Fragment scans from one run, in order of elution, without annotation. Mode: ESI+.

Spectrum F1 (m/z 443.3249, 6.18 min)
113.1328 ... 5
133.0853 ... 6
195.1209 ... 12
363.3103 ... 100
364.3141 ... 19
399.2572 ... 4
427.3209 ... 5

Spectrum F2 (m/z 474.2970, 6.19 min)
89.0626 ... 16
133.0851 ... 9
135.1155 ... 7
165.0896 ... 7
177.1114 ... 11
187.1525 ... 8
195.1236 ... 23
227.2033 ... 7
256.0797 ... 6
263.1863 ... 6
275.0790 ... 7
287.1668 ... 8
291.0809 ... 7
304.1019 ... 6
307.2130 ... 6
323.1644 ... 8
333.2979 ... 6
334.2980 ... 7
349.1220 ... 8
377.3246 ... 100
378.3298 ... 62
379.3351 ... 6
387.1245 ... 6
390.1331 ... 12
390.3311 ... 7
392.1222 ... 6
394.3497 ... 33
395.3512 ... 15
408.1558 ... 9
409.2202 ... 7
411.1505 ... 7
426.1740 ... 6
435.2251 ... 7
471.3391 ... 20
472.3579 ... 8
474.2913 ... 6

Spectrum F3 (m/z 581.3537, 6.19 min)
87.0424 ... 21
101.0599 ... 23
133.0841 ... 20
147.0973 ... 24
177.1199 ... 22
181.1174 ... 23
191.1236 ... 24
200.0957 ... 21
210.1154 ... 24
227.2023 ... 43
239.2326 ... 15
240.2323 ... 28
251.0724 ... 16
263.1807 ... 20
275.2010 ... 16
279.1833 ... 28
282.2687 ... 16
301.1925 ... 26
307.2072 ... 18
308.1588 ... 17
371.2581 ... 18
380.3447 ... 16
400.3071 ... 25
400.3208 ... 27
409.2495 ... 15
443.3297 ... 100
444.3289 ... 17
483.2996 ... 17
502.3858 ... 17
503.3150 ... 34
504.3262 ... 17
533.8182 ... 15
541.2976 ... 16
577.3923 ... 19
577.8173 ... 22
579.4042 ... 17

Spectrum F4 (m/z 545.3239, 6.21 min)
85.1061 ... 8
89.0585 ... 8
101.0579 ... 10
113.1294 ... 7
133.0833 ... 14
163.0791 ... 9
167.1113 ... 7
177.0644 ... 9
177.1094 ... 11
219.1492 ... 8
221.0684 ... 6
221.1410 ... 14
234.1359 ... 7
283.1705 ... 28
287.1403 ... 7
315.2906 ... 13
371.2180 ... 16
372.2254 ... 11
376.2181 ... 7
381.1094 ... 7
382.1913 ... 8
408.3733 ... 8
422.3821 ... 26
440.1243 ... 9
465.3749 ... 100
465.4433 ... 8
466.3750 ... 40
466.4051 ... 22
472.3578 ... 8
480.2644 ... 6
489.2262 ... 7
500.3478 ... 14
501.2699 ... 7
542.3312 ... 7
543.2825 ... 7
543.3746 ... 8

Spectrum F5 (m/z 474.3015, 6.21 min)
133.0845 ... 10
153.0551 ... 8
156.9624 ... 9
164.0733 ... 8
165.1039 ... 8
167.9318 ... 8
173.1375 ... 11
195.1251 ... 13
211.2063 ... 11
211.9271 ... 11
218.0761 ... 10
225.1501 ... 9
252.1574 ... 8
252.9361 ... 9
267.1326 ... 10
271.2550 ... 8
283.1911 ... 8
357.2780 ... 10
367.1135 ... 10
377.3244 ... 100
378.3459 ... 22
394.3518 ... 26
394.4495 ... 10
408.1536 ... 19
410.1719 ... 18
426.1682 ... 15
429.1648 ... 9
430.1658 ... 9
431.2472 ... 9
433.1753 ... 10
435.1846 ... 9
455.3551 ... 16
463.7962 ... 8
465.2601 ... 8
472.3323 ... 9
472.3880 ... 8

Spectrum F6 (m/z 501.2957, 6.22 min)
113.1337 ... 4
133.0852 ... 9
239.1492 ... 19
239.1787 ... 4
327.1998 ... 4
377.3261 ... 4
407.3316 ... 5
421.3509 ... 100
422.3593 ... 33

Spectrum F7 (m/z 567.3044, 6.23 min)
443.3346 ... 24
444.3350 ... 5
487.3595 ... 100
488.3647 ... 22
489.3678 ... 7

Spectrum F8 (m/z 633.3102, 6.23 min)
89.0593 ... 14
95.0603 ... 13
129.0903 ... 12
154.1006 ... 12
175.1210 ... 22
190.9776 ... 15
211.1146 ... 12
215.1479 ... 13
245.1910 ... 16
306.7227 ... 11
333.2400 ... 11
339.1609 ... 39
373.1823 ... 11
374.2299 ... 15
377.2698 ... 18
380.1831 ... 22
402.1936 ... 13
443.3214 ... 15
452.2845 ... 11
460.2780 ... 13
475.3078 ... 12
475.7801 ... 12
487.3672 ... 13
501.3187 ... 13
513.3718 ... 100
514.3804 ... 22
516.3826 ... 12
529.3762 ... 28
553.3646 ... 27
553.4484 ... 22
553.5018 ... 15
554.4646 ... 24
555.4673 ... 25
621.8160 ... 14
625.3583 ... 13
631.3026 ... 13

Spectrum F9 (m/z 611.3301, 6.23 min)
487.3600 ... 18
488.3688 ... 6
531.3876 ... 100
532.3901 ... 35
533.3873 ... 8

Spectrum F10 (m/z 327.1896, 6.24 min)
85.0989 ... 13
91.0533 ... 54
99.1144 ... 27
105.0692 ... 24
127.0756 ... 27
141.0649 ... 30
152.9995 ... 13
154.0743 ... 28
182.1035 ... 22
183.1035 ... 24
195.0747 ... 24
218.0867 ... 33
225.1336 ... 41
227.1237 ... 16
247.2395 ... 25
253.1586 ... 26
254.1225 ... 28
266.2037 ... 23
267.1733 ... 100
285.2753 ... 27
295.1658 ... 31
296.1680 ... 33
304.2303 ... 35
325.1960 ... 5
325.2271 ... 16

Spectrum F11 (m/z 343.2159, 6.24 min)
141.0087 ... 5
226.2156 ... 4
299.2126 ... 4
303.2267 ... 4
311.1772 ... 7
325.2132 ... 100
326.2160 ... 11
327.2232 ... 4
337.0932 ... 5
341.2038 ... 4

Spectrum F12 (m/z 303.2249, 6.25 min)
81.0689 ... 9
93.0696 ... 10
94.0701 ... 7
95.0888 ... 6
105.0705 ... 9
109.0997 ... 37
123.1158 ... 52
125.1288 ... 6
133.1016 ... 13
147.1143 ... 19
159.1151 ... 13
161.1300 ... 11
165.0870 ... 9
173.1286 ... 16
177.1624 ... 7
179.1091 ... 32
180.1098 ... 7
188.1508 ... 6
193.1223 ... 100
194.1310 ... 12
201.1634 ... 29
202.1650 ... 11
204.0815 ... 6
205.1196 ... 12
211.1416 ... 7
219.1350 ... 21
220.1383 ... 11
245.2313 ... 6
247.1051 ... 6
247.1762 ... 13
257.2275 ... 61
258.2293 ... 37
259.2291 ... 6
267.2184 ... 11
285.2201 ... 26
301.2240 ... 6

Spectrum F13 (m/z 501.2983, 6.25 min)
89.0580 ... 5
103.0781 ... 5
133.0837 ... 13
133.1044 ... 7
175.0625 ... 4
177.1113 ... 7
214.0361 ... 7
239.1474 ... 29
271.2706 ... 6
275.2374 ... 4
317.0064 ... 4
341.1460 ... 5
359.2014 ... 4
377.3254 ... 4
378.3584 ... 5
407.3322 ... 21
415.2013 ... 5
421.2297 ... 4
421.3054 ... 4
421.3510 ... 100
422.3572 ... 38
424.3591 ... 22
429.3266 ... 5
439.3000 ... 4
440.1497 ... 4
442.2220 ... 6
451.2202 ... 6
463.2703 ... 7

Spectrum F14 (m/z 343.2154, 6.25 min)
114.0895 ... 12
121.0639 ... 15
141.0169 ... 15
226.2094 ... 10
246.0591 ... 9
267.2616 ... 8
325.2145 ... 100
325.2539 ... 10
325.2823 ... 5
326.2133 ... 34
326.2484 ... 10
327.1957 ... 7
341.3688 ... 10

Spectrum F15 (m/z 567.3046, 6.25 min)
443.3356 ... 14
444.3321 ... 4
487.3600 ... 100
488.3622 ... 32

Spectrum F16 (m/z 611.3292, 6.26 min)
487.3584 ... 13
488.3648 ... 5
531.3845 ... 100
532.3912 ... 41

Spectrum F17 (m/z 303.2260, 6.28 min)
103.0389 ... 46
105.0710 ... 29
107.0921 ... 24
109.0990 ... 52
121.1025 ... 100
123.0411 ... 31
125.1206 ... 28
148.1159 ... 36
151.1128 ... 44
163.1455 ... 24
193.1273 ... 79
200.1548 ... 24
201.1656 ... 43
205.1225 ... 43
207.1148 ... 26
213.8615 ... 17
215.1376 ... 26
229.1635 ... 32
257.2255 ... 56
257.2598 ... 25
258.2265 ... 18
267.2278 ... 17
280.1720 ... 6
283.2116 ... 24
285.2423 ... 30
286.2434 ... 21

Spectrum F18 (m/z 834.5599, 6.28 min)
87.0412 ... 6
89.0583 ... 6
133.0837 ... 13
177.1133 ... 9
191.1295 ... 6
227.2006 ... 100
228.2044 ... 14
328.2415 ... 5
359.1843 ... 6
391.2614 ... 6
398.2706 ... 8
429.3032 ... 5
501.2451 ... 11
508.3084 ... 6
523.4696 ... 5
525.2531 ... 6
527.3264 ... 6
531.2630 ... 7
533.2526 ... 10
539.2525 ... 6
553.1965 ... 6
627.2553 ... 7
633.3198 ... 9
633.4172 ... 6
685.3179 ... 5
707.4935 ... 7
707.8923 ... 5
708.4957 ... 7
711.4789 ... 5
755.4221 ... 5
790.4575 ... 7
817.5684 ... 16
818.5626 ... 8
831.4075 ... 7
831.4841 ... 8
831.6515 ... 5

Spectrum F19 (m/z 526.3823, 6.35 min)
133.0845 ... 7
227.1997 ... 100
228.2019 ... 17
509.3700 ... 20
510.3727 ... 6

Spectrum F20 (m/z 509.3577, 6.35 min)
133.0847 ... 10
177.1119 ... 6
221.1386 ... 5
227.1991 ... 100
228.2008 ... 20
503.3068 ... 5
507.3033 ... 48
507.8028 ... 49

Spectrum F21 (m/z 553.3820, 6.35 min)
80.9507 ... 4
117.1039 ... 5
133.0881 ... 7
175.0956 ... 5
177.1059 ... 12
224.1083 ... 4
227.1996 ... 87
228.2089 ... 4
473.3477 ... 23
509.3702 ... 6
523.7006 ... 5
550.6261 ... 34
551.3557 ... 100
551.6256 ... 26
551.8328 ... 34

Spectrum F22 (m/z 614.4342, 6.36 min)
168.1058 ... 4
177.1120 ... 5
227.1978 ... 44
233.1733 ... 6
259.0866 ... 5
259.2197 ... 6
268.2625 ... 7
274.1765 ... 6
281.1093 ... 5
351.2070 ... 4
460.2634 ... 5
487.3531 ... 12
488.3814 ... 6
531.3861 ... 100
532.3937 ... 54
533.3484 ... 5
533.3900 ... 17
597.4165 ... 9
612.3745 ... 10

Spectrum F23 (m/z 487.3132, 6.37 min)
89.0586 ... 9
121.0646 ... 15
133.0829 ... 23
175.0955 ... 7
177.1101 ... 10
221.1433 ... 4
287.1510 ... 7
291.2300 ... 10
359.1942 ... 4
485.2899 ... 100
485.7918 ... 65

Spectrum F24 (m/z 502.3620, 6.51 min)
121.0641 ... 5
133.0855 ... 13
165.0903 ... 16
209.1158 ... 6
247.2031 ... 11
248.2067 ... 7
291.2315 ... 14
359.2076 ... 23
360.2102 ... 5
485.3472 ... 100
486.3500 ... 29
487.3531 ... 7

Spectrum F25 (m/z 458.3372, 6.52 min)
89.0585 ... 10
121.0631 ... 4
133.0840 ... 7
165.0914 ... 9
209.1170 ... 7
247.2043 ... 11
291.2283 ... 7
315.1790 ... 43
316.1824 ... 5
441.3194 ... 100
442.3249 ... 22
443.3251 ... 7

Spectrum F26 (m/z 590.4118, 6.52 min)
90.0617 ... 5
93.0731 ... 5
103.0519 ... 6
121.0630 ... 12
133.0851 ... 35
134.0872 ... 4
135.0835 ... 5
147.0812 ... 12
147.1092 ... 5
149.0937 ... 11
165.0896 ... 17
173.1354 ... 6
177.1110 ... 24
198.1117 ... 6
209.1181 ... 7
232.1598 ... 5
247.2074 ... 33
255.2152 ... 5
261.1907 ... 5
271.1566 ... 5
291.2309 ... 35
292.2291 ... 8
327.1927 ... 7
330.0630 ... 6
335.2529 ... 6
419.2699 ... 5
447.2587 ... 9
509.3840 ... 7
530.3855 ... 5
539.2188 ... 5
573.4014 ... 100
574.4108 ... 32
575.4034 ... 7
587.3915 ... 8
588.0269 ... 8
588.4059 ... 10

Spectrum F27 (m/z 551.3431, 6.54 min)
112.0665 ... 34
131.0696 ... 49
149.0438 ... 39
171.1803 ... 45
179.1061 ... 42
185.1908 ... 53
191.1239 ... 37
199.0874 ... 38
233.1426 ... 64
235.1483 ... 35
235.1805 ... 54
268.1584 ... 42
271.1483 ... 47
274.1202 ... 48
292.2512 ... 33
297.2065 ... 61
298.3460 ... 100
299.3522 ... 53
303.1452 ... 33
304.1550 ... 38
325.2303 ... 46
341.2068 ... 35
343.2228 ... 33
385.2017 ... 37
399.2595 ... 37
425.2211 ... 44
426.2084 ... 52
451.3835 ... 33
493.2892 ... 62
503.3524 ... 55
509.3037 ... 38
511.3282 ... 41
531.3775 ... 57
548.4114 ... 58
549.3473 ... 35
549.4167 ... 40

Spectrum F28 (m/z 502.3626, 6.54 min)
89.0603 ... 14
102.0691 ... 7
103.0368 ... 5
121.0629 ... 20
131.0934 ... 7
133.0849 ... 21
143.0703 ... 6
147.1009 ... 9
161.1110 ... 5
165.0916 ... 20
175.0935 ... 6
177.1216 ... 10
185.0470 ... 5
185.1609 ... 5
204.1321 ... 6
209.1180 ... 7
217.1576 ... 6
219.1628 ... 5
235.1395 ... 6
245.1455 ... 14
247.2072 ... 20
255.2135 ... 8
291.2318 ... 23
292.2332 ... 7
320.2054 ... 5
326.9928 ... 6
329.1998 ... 6
335.3444 ... 6
359.2030 ... 35
360.2144 ... 8
441.2870 ... 6
470.3829 ... 5
485.3477 ... 100
486.3495 ... 30
487.4117 ... 6
499.2729 ... 5

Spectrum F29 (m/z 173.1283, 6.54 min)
154.9668 ... 100

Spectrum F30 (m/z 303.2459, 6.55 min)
95.0849 ... 9
109.1017 ... 6
111.1157 ... 5
123.1165 ... 7
211.2048 ... 87
212.2082 ... 15
229.2153 ... 6
285.2412 ... 100
286.2455 ... 21

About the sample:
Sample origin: Homo sapiens
Instrument: maXis
Preparation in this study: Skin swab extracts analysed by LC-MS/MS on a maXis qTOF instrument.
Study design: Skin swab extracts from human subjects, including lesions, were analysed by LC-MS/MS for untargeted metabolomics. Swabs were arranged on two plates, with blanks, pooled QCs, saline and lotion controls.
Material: skin swab extract
Title: skin swabs
Accession: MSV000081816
